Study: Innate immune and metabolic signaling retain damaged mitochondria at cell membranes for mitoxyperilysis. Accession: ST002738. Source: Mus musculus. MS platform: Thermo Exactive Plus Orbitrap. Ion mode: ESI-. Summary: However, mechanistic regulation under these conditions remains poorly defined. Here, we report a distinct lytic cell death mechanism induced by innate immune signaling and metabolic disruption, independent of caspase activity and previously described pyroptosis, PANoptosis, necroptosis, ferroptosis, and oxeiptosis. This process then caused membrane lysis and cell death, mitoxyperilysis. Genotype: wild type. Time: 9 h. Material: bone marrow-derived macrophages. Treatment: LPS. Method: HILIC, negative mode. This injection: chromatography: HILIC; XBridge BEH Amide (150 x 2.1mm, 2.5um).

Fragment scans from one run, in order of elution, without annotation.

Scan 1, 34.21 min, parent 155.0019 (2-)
strong (>30%): 52.892 53.641 54.563 56.037 58.202 59.013 60.177 61.761 66.279 68.402 69.377 71.014 72.993 75.818 92.937 97.241 104.590 111.082 113.061 119.483 125.489 130.691 159.540 159.646 162.349 172.958

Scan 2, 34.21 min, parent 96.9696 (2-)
strong (>30%): 78.959
medium (5-30%): 96.970
weak (<5%): 69.034

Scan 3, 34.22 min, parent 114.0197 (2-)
strong (>30%): 96.009 114.020
medium (5-30%): 52.019 72.009 72.993 88.158 91.021 104.521
weak (<5%): 52.356 63.152 72.721 94.734 96.072

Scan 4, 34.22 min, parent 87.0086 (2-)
strong (>30%): 87.009
medium (5-30%): 51.314 52.982 53.869 58.828 59.523 78.796 99.951 101.108

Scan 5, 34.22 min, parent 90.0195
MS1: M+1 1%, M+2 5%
strong (>30%): 55.437 56.370 64.125 65.373 68.071 69.217 83.365 90.020

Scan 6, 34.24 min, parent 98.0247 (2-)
strong (>30%): 98.025
weak (<5%): 53.233 67.778 69.875 70.030 77.454 81.262 84.512 86.905 90.491 91.633 91.835 100.597

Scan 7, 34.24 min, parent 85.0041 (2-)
strong (>30%): 85.004
medium (5-30%): 57.993
weak (<5%): 57.747 60.135 88.167 93.034 100.014 104.215

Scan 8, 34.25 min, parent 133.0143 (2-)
strong (>30%): 71.013 115.004 133.014
medium (5-30%): 72.993 89.024
weak (<5%): 59.013 75.008 90.971 91.632

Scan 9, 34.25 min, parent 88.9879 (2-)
strong (>30%): 59.013 60.993
medium (5-30%): 53.850 58.838 67.224 68.860 71.013 73.730 81.201 88.988 91.633 99.083
weak (<5%): 52.979

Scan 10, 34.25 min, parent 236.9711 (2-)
strong (>30%): 59.013 194.982
medium (5-30%): 133.968 176.971 177.958
weak (<5%): 78.959 91.633 100.662 150.191 155.793 182.404 184.452 203.520 209.268 218.266

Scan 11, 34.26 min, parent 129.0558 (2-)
strong (>30%): 57.034 59.013 85.029 129.056
medium (5-30%): 83.050 85.066 111.045
weak (<5%): 51.967 54.410 54.728 60.643 64.141 71.013 81.089 89.511 90.294 91.533 96.356 101.016 107.329 137.603

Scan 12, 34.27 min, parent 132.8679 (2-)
strong (>30%): 71.013 115.004 132.868
medium (5-30%): 72.993 89.024
weak (<5%): 59.013 75.009 76.970

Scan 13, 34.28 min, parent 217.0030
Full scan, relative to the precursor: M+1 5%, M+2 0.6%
strong (>30%): 59.013 174.993
medium (5-30%): 217.003
weak (<5%): 132.982

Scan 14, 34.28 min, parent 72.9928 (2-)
strong (>30%): 72.993
weak (<5%): 66.868 82.951 83.690

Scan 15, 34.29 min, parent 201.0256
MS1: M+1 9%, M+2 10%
strong (>30%): 59.013
medium (5-30%): 125.097 157.036 201.026
weak (<5%): 159.015

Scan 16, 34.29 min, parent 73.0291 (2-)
strong (>30%): 73.029
weak (<5%): 50.890 51.591 70.479 75.762 83.967 83.969 87.665

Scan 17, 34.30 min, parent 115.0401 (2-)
strong (>30%): 71.050 115.040
medium (5-30%): 59.013 71.013 73.040 91.632 97.030
weak (<5%): 57.197 61.702 68.981 71.965 73.029 82.577 96.280 102.728 104.143

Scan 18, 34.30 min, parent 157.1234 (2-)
strong (>30%): 157.124
medium (5-30%): 59.013 75.008 97.066 113.097 114.989
weak (<5%): 54.429 60.028 61.988 63.012 65.408 66.700 68.267 68.825 71.013 71.442 73.418 80.961 82.084 84.810 89.296 95.086 101.917 111.987 112.605 113.061 139.077

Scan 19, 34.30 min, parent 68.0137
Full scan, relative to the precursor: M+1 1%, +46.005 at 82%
strong (>30%): 50.003 68.014
weak (<5%): 65.998

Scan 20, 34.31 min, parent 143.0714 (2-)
strong (>30%): 59.013 99.082 143.071
medium (5-30%): 57.034 73.029 83.050 97.066 99.045 125.061 164.100
weak (<5%): 51.622 56.612 67.071 80.462 87.582 88.695 105.374 115.115 117.869 125.357 161.709

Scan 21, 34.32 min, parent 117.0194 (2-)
strong (>30%): 73.029
medium (5-30%): 99.009 117.019
weak (<5%): 59.013 71.050

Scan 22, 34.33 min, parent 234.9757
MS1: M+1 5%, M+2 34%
strong (>30%): 59.013
medium (5-30%): 131.973 175.962

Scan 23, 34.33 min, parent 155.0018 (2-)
strong (>30%): 54.346 55.301 55.971 58.584 58.779 59.013 60.107 60.226 62.351 76.787 111.082 113.061 130.746 162.817 172.958

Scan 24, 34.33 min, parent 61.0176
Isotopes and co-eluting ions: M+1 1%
strong (>30%): 61.018
medium (5-30%): 60.988
weak (<5%): 60.993

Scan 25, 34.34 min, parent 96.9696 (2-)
strong (>30%): 78.959
medium (5-30%): 96.970

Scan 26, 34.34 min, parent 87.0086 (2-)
strong (>30%): 87.009
medium (5-30%): 63.665 65.537 71.042 91.634 93.441 102.995

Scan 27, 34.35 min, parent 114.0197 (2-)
strong (>30%): 96.009 114.020
medium (5-30%): 52.019 72.009 72.993 133.671
weak (<5%): 50.906 71.401 73.321 97.804 102.737 111.184 115.960 116.345 125.088

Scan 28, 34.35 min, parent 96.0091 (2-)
strong (>30%): 52.019 77.969 96.009
medium (5-30%): 54.551 62.724 66.385 68.014 69.531 90.847 94.287 105.502
weak (<5%): 67.002

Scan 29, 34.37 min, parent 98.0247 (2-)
strong (>30%): 98.025
weak (<5%): 51.949 52.935 60.271 63.420 65.729 65.774 69.120 73.131 74.683 83.699 85.905 89.178 89.539 92.875 93.073 102.664 102.757 105.343 106.697 108.408

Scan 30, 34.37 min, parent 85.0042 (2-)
strong (>30%): 85.004
medium (5-30%): 57.993
weak (<5%): 50.951 53.518 58.073 59.726 63.231 65.887 67.213 68.956 76.120 80.348

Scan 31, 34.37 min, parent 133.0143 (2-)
strong (>30%): 71.013 115.004 133.014
medium (5-30%): 59.013 72.993 89.024
weak (<5%): 75.008 76.970

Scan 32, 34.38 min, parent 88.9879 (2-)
strong (>30%): 59.013 60.993 88.988
medium (5-30%): 95.206
weak (<5%): 58.406 63.716 64.379 68.988 69.182 71.816 74.564 74.627 77.044 87.361 92.568 102.969

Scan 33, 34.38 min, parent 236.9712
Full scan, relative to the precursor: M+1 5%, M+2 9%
strong (>30%): 59.013 194.982
medium (5-30%): 133.968 176.971 177.958
weak (<5%): 58.897 66.972 71.070 78.959 182.210 198.853 200.138

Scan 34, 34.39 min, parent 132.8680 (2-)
strong (>30%): 71.013 115.004 132.868
medium (5-30%): 72.993 89.024
weak (<5%): 59.013

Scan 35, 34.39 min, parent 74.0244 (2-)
strong (>30%): 57.993 74.024
medium (5-30%): 58.005
weak (<5%): 51.857 53.370 54.214 57.675 61.654 62.612 71.259 71.720 77.006 78.221 86.755 94.144

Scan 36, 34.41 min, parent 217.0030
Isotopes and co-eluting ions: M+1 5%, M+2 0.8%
strong (>30%): 59.013 174.993
medium (5-30%): 217.003
weak (<5%): 132.982

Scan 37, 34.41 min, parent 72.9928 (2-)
strong (>30%): 72.993
weak (<5%): 53.948 56.935 62.501 62.648 65.602 66.200 66.704 67.724 83.158

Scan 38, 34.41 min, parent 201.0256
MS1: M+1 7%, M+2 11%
strong (>30%): 59.013
medium (5-30%): 125.097 157.036 201.026
weak (<5%): 159.015

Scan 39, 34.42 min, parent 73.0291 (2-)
strong (>30%): 73.029
weak (<5%): 51.508 52.574 59.093 62.123 78.174 85.887 88.888

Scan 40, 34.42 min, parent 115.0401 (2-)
strong (>30%): 71.050 115.040
medium (5-30%): 59.013 71.013 73.040 97.029
weak (<5%): 52.240 54.714 65.164 68.008 73.029 75.008 75.272 79.914 93.669 117.849

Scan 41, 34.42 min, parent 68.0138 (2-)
strong (>30%): 50.003 68.014
weak (<5%): 54.956 65.998 70.846 76.349 81.910

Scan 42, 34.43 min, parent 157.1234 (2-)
strong (>30%): 157.124
medium (5-30%): 59.013 75.008 97.066 113.097 139.076
weak (<5%): 57.262 77.719 77.952 85.065 85.136 95.050 101.708 109.993 111.081 113.061 114.615 114.989 115.058 119.348 121.625 127.523 133.792 155.280 166.655

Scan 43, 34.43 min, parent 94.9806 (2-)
strong (>30%): 76.970 94.981
weak (<5%): 73.787

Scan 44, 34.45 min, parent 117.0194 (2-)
strong (>30%): 73.029
medium (5-30%): 99.009 117.019
weak (<5%): 59.013 71.050

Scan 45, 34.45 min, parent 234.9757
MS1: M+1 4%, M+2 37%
strong (>30%): 59.013
medium (5-30%): 131.973 175.963

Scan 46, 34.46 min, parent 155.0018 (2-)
strong (>30%): 59.013 72.993 172.958
medium (5-30%): 54.413 54.956 58.891 68.357 73.932 74.435 74.938 77.279 79.416 79.537 82.635 89.280 93.952 94.498 96.033 98.351 116.696 124.615 138.843 139.301 139.671 142.318 143.106 143.757 150.640

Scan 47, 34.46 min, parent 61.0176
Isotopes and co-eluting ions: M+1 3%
strong (>30%): 61.018
medium (5-30%): 60.988
weak (<5%): 60.993

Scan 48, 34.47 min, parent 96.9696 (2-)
strong (>30%): 78.959
medium (5-30%): 96.970

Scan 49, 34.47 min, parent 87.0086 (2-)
strong (>30%): 87.009
medium (5-30%): 50.347 53.601 55.383 59.264 61.770 63.537 63.957 66.603 68.769 70.472 71.699 74.101 79.046 80.499 85.073 89.761 93.518 94.892 96.576 102.688 104.815

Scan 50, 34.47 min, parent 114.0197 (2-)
strong (>30%): 96.009
medium (5-30%): 52.019 72.009 72.993 114.020
weak (<5%): 51.316 51.415 55.462 58.029 66.471 66.499 79.580 79.805 80.930 81.044 92.750 94.395 101.184 107.641 108.765 116.049 117.790 122.238 124.341

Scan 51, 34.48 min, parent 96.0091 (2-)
strong (>30%): 96.009
medium (5-30%): 52.019 52.647 77.969 106.077
weak (<5%): 52.112 57.132 63.719 65.147 68.554 69.399 69.430 70.213 97.933
